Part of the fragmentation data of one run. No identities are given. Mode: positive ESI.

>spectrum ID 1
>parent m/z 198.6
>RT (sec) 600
m/z intensità
134.2 221
136.6 212
142.8 359
149.1 328
153.1 253
156.8 264
162.7 148
166.0 999
183.3 448
188.6 360

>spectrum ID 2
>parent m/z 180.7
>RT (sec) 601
m/z intensità
92.9 248
105.0 442
110.9 83
120.1 122
122.9 118
138.9 49
148.9 282
162.9 999
165.1 143
166.6 152

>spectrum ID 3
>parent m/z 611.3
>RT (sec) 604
m/z intensità
238.5 100
267.1 213
285.7 191
298.5 173
299.6 91
354.7 536
355.8 999
416.0 127
529.6 132
583.5 150

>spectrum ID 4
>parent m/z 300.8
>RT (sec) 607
m/z intensità
173.1 477
195.9 189
212.8 157
282.2 531
283.7 124
286.2 999

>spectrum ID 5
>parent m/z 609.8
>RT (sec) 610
m/z intensità
250.7 108
266.9 95
268.9 59
284.6 448
298.3 210
354.8 999
358.5 47
385.0 44
523.3 142
552.1 88

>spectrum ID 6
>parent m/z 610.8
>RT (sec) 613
m/z intensità
238.6 67
266.3 54
282.7 51
284.8 235
298.6 213
354.8 999
355.8 54
370.8 47
386.8 49
414.9 81

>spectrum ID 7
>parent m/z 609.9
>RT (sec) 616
m/z intensità
238.5 125
283.7 137
284.8 921
298.4 347
315.7 133
354.9 999
386.5 235
401.0 272
432.3 143
574.1 107

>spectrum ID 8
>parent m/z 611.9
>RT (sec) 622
m/z intensità
252.1 333
269.8 366
284.8 732
286.8 236
298.4 253
299.5 199
354.8 815
355.9 999
356.9 578
371.7 291

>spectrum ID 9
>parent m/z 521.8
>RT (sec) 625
m/z intensità
249.2 332
297.5 352
319.3 281
350.6 382
351.4 314
409.7 999
488.6 437
493.6 466
503.4 456
509.0 430

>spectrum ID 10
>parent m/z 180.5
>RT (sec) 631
m/z intensità
115.9 149
117.8 84
122.3 49
136.5 127
148.1 54
148.7 198
152.7 48
162.8 999

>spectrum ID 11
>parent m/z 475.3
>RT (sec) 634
m/z intensità
334.6 510
348.6 387
352.1 817
352.9 554
362.6 850
366.3 305
380.2 626
380.9 999
394.3 252
451.1 353

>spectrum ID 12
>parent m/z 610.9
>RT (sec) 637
m/z intensità
220.7 89
238.4 181
268.7 220
284.6 271
298.7 290
354.9 990
355.8 999
370.0 122
371.8 99
386.6 157

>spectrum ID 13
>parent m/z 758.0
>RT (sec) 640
m/z intensità
266.8 499
280.9 422
298.6 999
325.0 297
342.6 267
358.2 130
428.9 250
502.9 593
588.2 145
704.9 154

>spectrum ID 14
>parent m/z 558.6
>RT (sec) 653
m/z intensità
218.4 156
269.5 181
401.6 169
413.4 999
428.7 163
459.8 170
463.8 275
465.7 135
466.6 271
498.5 163

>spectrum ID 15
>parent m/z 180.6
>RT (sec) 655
m/z intensità
93.4 301
120.6 116
121.4 48
132.1 146
148.1 53
150.5 138
162.8 999
163.7 87

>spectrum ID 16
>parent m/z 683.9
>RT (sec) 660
m/z intensità
238.6 125
284.8 175
340.6 107
342.0 94
355.5 93
358.3 933
386.2 142
386.8 231
428.8 999
634.1 131

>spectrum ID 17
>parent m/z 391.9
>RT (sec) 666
m/z intensità
149.0 999
166.8 549
260.5 150
278.7 770

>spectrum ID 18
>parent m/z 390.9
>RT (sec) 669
m/z intensità
112.5 52
149.0 999
166.7 505
260.0 54
260.7 85
278.7 800

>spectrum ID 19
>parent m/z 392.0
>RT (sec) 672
m/z intensità
149.0 999
150.0 46
166.8 595
260.5 180
278.7 745
279.8 60

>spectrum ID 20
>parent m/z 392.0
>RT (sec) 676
m/z intensità
149.0 999
150.0 57
166.8 428
260.3 134
278.8 515
279.8 51

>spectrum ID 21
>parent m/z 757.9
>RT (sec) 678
m/z intensità
248.8 122
281.0 176
298.5 999
358.5 305
415.0 116
428.9 314
502.1 144
502.7 381
517.3 70
609.9 76

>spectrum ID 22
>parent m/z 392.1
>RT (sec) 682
m/z intensità
149.0 999
166.7 453
260.4 123
278.8 558
279.9 55

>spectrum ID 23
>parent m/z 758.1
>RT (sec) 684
m/z intensità
266.7 165
280.9 201
298.6 999
312.6 148
325.0 197
372.6 200
414.9 194
428.7 267
503.0 181
588.0 169

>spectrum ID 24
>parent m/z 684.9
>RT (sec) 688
m/z intensità
224.5 93
284.9 130
298.3 132
342.2 91
343.6 111
354.9 148
358.5 676
372.3 160
428.8 999
429.8 89

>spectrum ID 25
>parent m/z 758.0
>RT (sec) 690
m/z intensità
266.7 191
281.0 156
284.7 95
297.6 145
298.5 999
358.4 496
406.7 103
415.0 116
428.8 434
502.7 164

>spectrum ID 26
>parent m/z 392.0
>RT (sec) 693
m/z intensità
112.6 50
149.0 999
166.8 470
260.4 156
278.1 63
278.8 474

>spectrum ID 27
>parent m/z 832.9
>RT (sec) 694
m/z intensità
269.0 181
280.8 229
284.8 315
297.9 999
298.6 361
299.4 178
354.9 970
355.6 135
415.8 261
429.7 654

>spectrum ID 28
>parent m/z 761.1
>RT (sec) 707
m/z intensità
282.6 600
298.4 999
299.5 484
300.5 869
342.1 454
374.7 489
428.7 690
431.0 473
504.5 755
505.9 474

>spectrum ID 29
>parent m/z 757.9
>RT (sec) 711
m/z intensità
267.0 458
282.4 236
298.4 999
344.7 119
358.5 308
414.6 136
428.7 794
444.9 205
502.8 561
611.2 366

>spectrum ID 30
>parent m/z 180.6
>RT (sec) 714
m/z intensità
105.2 263
123.0 60
128.8 60
147.3 128
148.0 269
149.1 194
161.6 65
162.9 999
165.6 66
166.3 164

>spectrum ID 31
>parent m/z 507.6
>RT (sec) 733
m/z intensità
338.4 991
366.9 509
381.2 339
399.0 334
408.0 999
413.6 510
421.4 55
459.2 396
459.8 371

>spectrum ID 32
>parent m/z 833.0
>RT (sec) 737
m/z intensità
254.0 241
265.9 265
269.8 140
298.7 545
328.1 153
354.9 999
356.2 394
372.4 225
428.8 245
502.7 188

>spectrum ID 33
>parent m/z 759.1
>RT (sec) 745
m/z intensità
280.9 807
282.0 822
282.7 650
298.6 977
358.4 569
428.8 999
502.7 558
503.9 493
587.5 571
719.5 493

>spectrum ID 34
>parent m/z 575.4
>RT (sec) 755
m/z intensità
232.0 999
348.9 334
350.3 379
407.4 402
461.7 526
499.0 343
506.4 302
507.0 298
542.9 361
551.0 666

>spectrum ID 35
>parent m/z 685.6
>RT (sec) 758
m/z intensità
239.2 282
267.5 87
358.0 337
359.5 999
419.5 117
428.8 228
429.9 610
460.9 173
512.0 89
558.0 130

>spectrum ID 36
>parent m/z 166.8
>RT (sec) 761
m/z intensità
56.4 134
104.9 44
119.9 999
124.8 72
134.6 633
139.0 78
147.7 56
149.0 954
166.7 103

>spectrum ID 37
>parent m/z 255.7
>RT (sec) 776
m/z intensità
143.9 259
192.1 331
194.8 149
195.9 87
205.4 376
226.9 184
236.9 95
238.7 999
240.5 930

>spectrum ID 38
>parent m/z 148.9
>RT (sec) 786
m/z intensità
73.0 88
101.6 50
115.8 59
116.7 999
129.7 125
130.8 91
134.6 271

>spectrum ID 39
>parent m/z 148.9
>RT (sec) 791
m/z intensità
84.6 45
88.9 100
89.9 73
116.6 999
129.7 122
134.7 87

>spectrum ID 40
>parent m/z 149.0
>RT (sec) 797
m/z intensità
56.0 75
72.9 71
84.8 167
114.2 97
116.7 999
117.7 61
121.1 56
130.8 118
134.6 279
149.1 50

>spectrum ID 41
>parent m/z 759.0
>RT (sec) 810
m/z intensità
281.0 272
282.5 387
298.1 618
298.7 999
299.5 201
312.5 187
344.2 211
358.5 434
428.7 369
502.7 529

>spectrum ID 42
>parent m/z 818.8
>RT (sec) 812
m/z intensità
356.9 317
470.8 112
678.5 457
713.2 129
756.0 371
772.6 999
784.0 48
800.4 62
803.9 220

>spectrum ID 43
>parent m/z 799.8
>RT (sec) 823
m/z intensità
515.2 504
527.1 836
624.0 999
736.3 214
755.4 586
770.9 988

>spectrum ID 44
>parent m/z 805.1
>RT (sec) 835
m/z intensità
334.8 41
413.1 831
414.1 999
506.9 62
774.2 113

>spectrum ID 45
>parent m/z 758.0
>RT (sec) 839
m/z intensità
266.9 216
281.0 137
298.4 999
312.5 186
342.5 182
358.5 115
414.8 386
428.8 131
460.4 119
502.8 110

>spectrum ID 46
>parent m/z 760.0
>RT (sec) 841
m/z intensità
280.9 250
297.6 155
298.6 999
299.5 381
358.5 322
414.8 176
428.9 529
429.9 234
502.9 221
503.8 262

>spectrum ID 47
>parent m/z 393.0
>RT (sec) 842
m/z intensità
149.0 999
150.0 466
151.0 62
166.7 522
167.8 326
260.8 149
261.6 134
278.8 327
279.8 534
280.8 57

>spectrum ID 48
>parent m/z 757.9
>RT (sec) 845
m/z intensità
281.0 220
282.7 166
297.9 170
298.6 999
312.4 529
357.9 177
358.5 557
372.6 226
428.9 674
502.8 401

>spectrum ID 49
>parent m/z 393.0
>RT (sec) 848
m/z intensità
149.0 999
150.0 498
151.1 81
166.7 567
167.8 193
260.8 81
261.5 175
278.8 427
279.8 491
280.7 63

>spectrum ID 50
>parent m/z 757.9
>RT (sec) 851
m/z intensità
249.1 167
280.9 154
298.5 999
312.4 209
344.7 196
354.8 271
358.6 456
414.8 319
428.8 500
502.8 488

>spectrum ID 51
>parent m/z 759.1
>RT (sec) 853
m/z intensità
266.8 140
281.0 241
282.5 180
296.8 135
298.5 999
312.6 205
354.7 151
358.4 501
428.8 506
502.8 518

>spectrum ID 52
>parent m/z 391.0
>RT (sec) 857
m/z intensità
149.0 999
166.7 466
180.8 66
259.7 47
260.6 113
278.7 766

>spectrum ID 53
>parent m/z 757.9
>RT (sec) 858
m/z intensità
265.1 202
266.9 494
280.7 304
298.5 999
312.6 237
358.3 202
372.5 303
415.1 206
428.7 213
502.7 569

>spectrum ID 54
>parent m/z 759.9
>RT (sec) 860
m/z intensità
281.0 318
298.0 202
298.7 999
299.6 501
358.5 453
359.6 178
415.8 196
428.8 197
429.9 226
503.8 190

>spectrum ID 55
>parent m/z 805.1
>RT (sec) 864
m/z intensità
352.0 55
413.1 924
414.0 999
497.8 63
755.9 50
789.8 101
805.1 50

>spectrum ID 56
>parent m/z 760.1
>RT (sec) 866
m/z intensità
281.0 180
298.5 999
299.6 699
300.5 276
358.6 195
359.6 221
428.8 192
429.8 223
502.7 206
503.8 468

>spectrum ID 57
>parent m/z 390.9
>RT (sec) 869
m/z intensità
112.8 52
149.0 999
166.7 516
180.6 51
260.4 176
278.7 801

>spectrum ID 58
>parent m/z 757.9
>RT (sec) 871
m/z intensità
266.8 157
280.8 371
298.6 999
312.7 276
340.8 172
344.6 250
358.5 641
428.8 642
502.6 413
577.2 186

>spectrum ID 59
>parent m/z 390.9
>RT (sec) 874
m/z intensità
149.0 999
166.7 470
260.4 150
278.7 626

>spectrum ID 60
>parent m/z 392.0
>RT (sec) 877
m/z intensità
149.0 999
166.1 56
166.8 421
260.5 105
278.7 514

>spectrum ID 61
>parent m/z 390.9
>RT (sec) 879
m/z intensità
149.0 999
166.8 428
260.5 167
278.7 605

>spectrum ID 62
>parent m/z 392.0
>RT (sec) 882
m/z intensità
149.0 999
162.9 63
166.7 689
260.4 145
278.0 44
278.7 691

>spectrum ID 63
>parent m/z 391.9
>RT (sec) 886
m/z intensità
149.0 999
166.8 554
260.6 197
278.7 915
279.7 49

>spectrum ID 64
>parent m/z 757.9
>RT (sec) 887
m/z intensità
266.8 204
281.1 211
297.9 199
298.6 999
344.7 140
358.3 314
428.7 497
456.7 119
502.8 603
643.3 129

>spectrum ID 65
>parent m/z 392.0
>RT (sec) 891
m/z intensità
112.7 46
149.0 999
166.8 601
180.6 67
260.5 171
278.1 73
278.8 600

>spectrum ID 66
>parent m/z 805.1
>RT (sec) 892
m/z intensità
413.1 595
414.1 999
431.9 131
491.7 69

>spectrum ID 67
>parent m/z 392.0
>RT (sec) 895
m/z intensità
112.6 54
149.0 999
166.8 559
260.5 152
278.7 722

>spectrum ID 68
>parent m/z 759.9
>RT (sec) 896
m/z intensità
280.9 260
298.5 999
299.6 309
312.6 195
358.1 186
358.7 218
428.8 274
429.8 215
502.9 266
503.8 382

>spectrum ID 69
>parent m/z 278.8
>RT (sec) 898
m/z intensità
149.0 575
163.1 115
163.8 126
166.8 732
180.8 63
187.8 169
204.6 999
260.1 84
261.3 59

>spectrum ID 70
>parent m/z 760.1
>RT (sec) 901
m/z intensità
266.9 159
280.9 257
298.5 999
299.6 480
300.6 171
358.4 312
359.5 207
428.8 162
429.9 342
503.7 422

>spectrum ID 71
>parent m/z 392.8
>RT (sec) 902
m/z intensità
113.7 41
149.0 999
150.0 518
166.8 479
167.8 266
259.6 53
260.7 85
261.5 134
278.7 401
279.7 606

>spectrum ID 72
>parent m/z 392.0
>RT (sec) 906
m/z intensità
149.0 999
166.7 550
260.4 128
278.7 805
279.8 63

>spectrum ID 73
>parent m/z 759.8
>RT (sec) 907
m/z intensità
282.2 187
298.6 999
299.6 539
358.4 300
359.4 150
428.8 312
429.8 248
502.8 172
503.8 416
504.8 132

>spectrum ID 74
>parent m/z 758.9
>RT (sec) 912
m/z intensità
266.9 136
281.0 311
298.5 999
299.6 182
312.7 147
358.0 143
358.6 188
414.7 147
428.9 349
502.8 313

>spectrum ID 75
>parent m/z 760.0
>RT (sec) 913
m/z intensità
281.0 208
298.6 999
299.5 597
312.6 192
358.5 268
359.5 198
428.8 226
429.8 357
502.8 192
503.8 387

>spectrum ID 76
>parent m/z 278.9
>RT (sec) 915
m/z intensità
119.7 268
149.1 550
165.1 94
166.7 999
204.5 856
220.0 149
220.9 204
231.4 207
250.6 146
273.3 185

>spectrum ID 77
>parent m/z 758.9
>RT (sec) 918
m/z intensità
266.7 211
281.0 218
298.5 999
299.7 105
312.5 117
356.6 77
358.6 411
414.9 89
428.8 346
502.7 363

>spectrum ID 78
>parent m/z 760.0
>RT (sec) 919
m/z intensità
281.0 202
282.0 127
298.5 999
299.6 642
358.8 155
428.7 185
429.9 407
502.9 236
503.7 407
504.7 126

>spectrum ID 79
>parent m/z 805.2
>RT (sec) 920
m/z intensità
316.1 61
413.1 999
414.2 696
648.5 45
666.4 66
691.2 50
759.4 176
772.8 67
776.8 74
787.3 42

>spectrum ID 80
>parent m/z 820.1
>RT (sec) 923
m/z intensità
358.7 280
429.2 277
460.7 598
563.6 234
724.1 245
727.5 999
756.0 451
767.2 421
774.1 725
792.1 671

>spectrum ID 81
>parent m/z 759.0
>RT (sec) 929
m/z intensità
266.8 159
281.0 223
298.6 999
312.6 100
358.5 321
414.9 145
428.8 295
429.8 76
502.8 359
503.8 86

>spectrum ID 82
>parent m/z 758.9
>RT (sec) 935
m/z intensità
266.8 117
280.9 243
298.6 999
299.6 114
312.6 138
358.5 234
414.8 107
428.8 268
502.7 449
503.8 117

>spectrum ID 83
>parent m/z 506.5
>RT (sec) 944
m/z intensità
298.7 444
299.8 999
300.5 993
301.7 511
382.7 304
410.3 597
417.0 379
456.6 268
492.7 574
504.8 366

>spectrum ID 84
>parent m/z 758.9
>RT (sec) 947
m/z intensità
281.0 222
282.6 147
298.6 999
299.7 96
312.6 131
358.5 421
414.9 137
428.9 434
502.7 386
503.7 97

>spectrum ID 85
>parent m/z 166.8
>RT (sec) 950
m/z intensità
106.6 121
120.1 275
134.9 50
148.9 999
152.2 55
166.8 140

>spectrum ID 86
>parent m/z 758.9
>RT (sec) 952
m/z intensità
266.8 144
281.0 417
282.2 121
298.5 999
299.6 139
312.8 196
358.6 396
428.8 428
502.7 500
503.8 114

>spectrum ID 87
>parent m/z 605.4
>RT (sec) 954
m/z intensità
370.4 180
418.1 159
425.9 283
464.3 201
479.0 155
482.9 223
493.2 221
549.2 282
595.1 999
596.0 164

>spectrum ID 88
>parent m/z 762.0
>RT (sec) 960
m/z intensità
298.6 999
299.7 819
300.7 599
301.5 432
359.4 192
360.4 336
430.1 373
431.2 276
503.9 281
505.7 529

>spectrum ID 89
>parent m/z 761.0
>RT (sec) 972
m/z intensità
280.9 298
283.0 336
298.6 999
299.7 436
300.6 407
358.6 373
359.4 233
414.8 199
430.8 326
504.7 376

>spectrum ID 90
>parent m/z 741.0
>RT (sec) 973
m/z intensità
350.1 547
453.0 462
481.2 999
534.2 666
548.3 538
626.7 750
629.3 658
631.2 418
660.0 766
666.4 484

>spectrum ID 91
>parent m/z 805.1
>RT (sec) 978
m/z intensità
412.4 116
413.1 697
414.1 999
419.9 73
426.8 63
436.3 49
440.9 50
475.0 50
520.1 44
771.9 86

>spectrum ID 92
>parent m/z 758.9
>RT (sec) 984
m/z intensità
266.8 320
280.8 195
298.1 301
298.7 999
312.6 207
358.5 482
414.9 158
428.8 353
502.9 599
503.8 164

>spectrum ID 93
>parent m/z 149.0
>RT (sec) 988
m/z intensità
101.6 73
116.6 999
128.5 54
130.1 383
133.6 59
134.7 559
148.6 271

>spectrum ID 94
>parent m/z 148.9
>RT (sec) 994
m/z intensità
85.1 49
102.1 51
116.7 999
130.9 45
133.4 106
134.6 292
135.7 83
148.7 133

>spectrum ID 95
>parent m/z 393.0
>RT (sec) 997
m/z intensità
149.0 999
150.0 300
150.8 56
166.8 592
167.8 206
260.7 137
261.6 151
278.9 386
279.8 424

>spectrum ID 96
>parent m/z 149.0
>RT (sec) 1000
m/z intensità
95.9 71
101.8 69
115.8 55
116.7 999
129.9 103
134.5 406

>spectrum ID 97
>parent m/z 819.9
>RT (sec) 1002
m/z intensità
427.2 762
495.8 438
509.1 970
517.3 213
617.0 796
635.1 460
744.6 999
773.3 312
801.2 844
802.3 873

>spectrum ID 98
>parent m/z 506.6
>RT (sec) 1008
m/z intensità
299.7 173
313.7 168
360.6 177
366.7 714
393.5 320
400.7 999
418.6 326
420.6 836
460.8 213
492.0 507

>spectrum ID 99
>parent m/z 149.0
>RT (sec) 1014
m/z intensità
73.1 64
84.7 59
102.9 63
115.4 130
116.7 999
129.8 117
133.4 85
134.5 198

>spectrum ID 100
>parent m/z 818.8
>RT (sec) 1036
m/z intensità
468.2 317
475.6 266
490.3 634
606.8 999
624.3 583
754.0 467
771.9 344
788.0 562
809.3 414
818.4 295

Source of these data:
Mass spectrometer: LCQ Advantage
Preparation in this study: Culture extracts fractionated into seven fractions (A-G), each run in triplicate; LC-MS/MS on an LCQ Advantage ion trap.
Run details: run type: medium control; treatment: untreated
Data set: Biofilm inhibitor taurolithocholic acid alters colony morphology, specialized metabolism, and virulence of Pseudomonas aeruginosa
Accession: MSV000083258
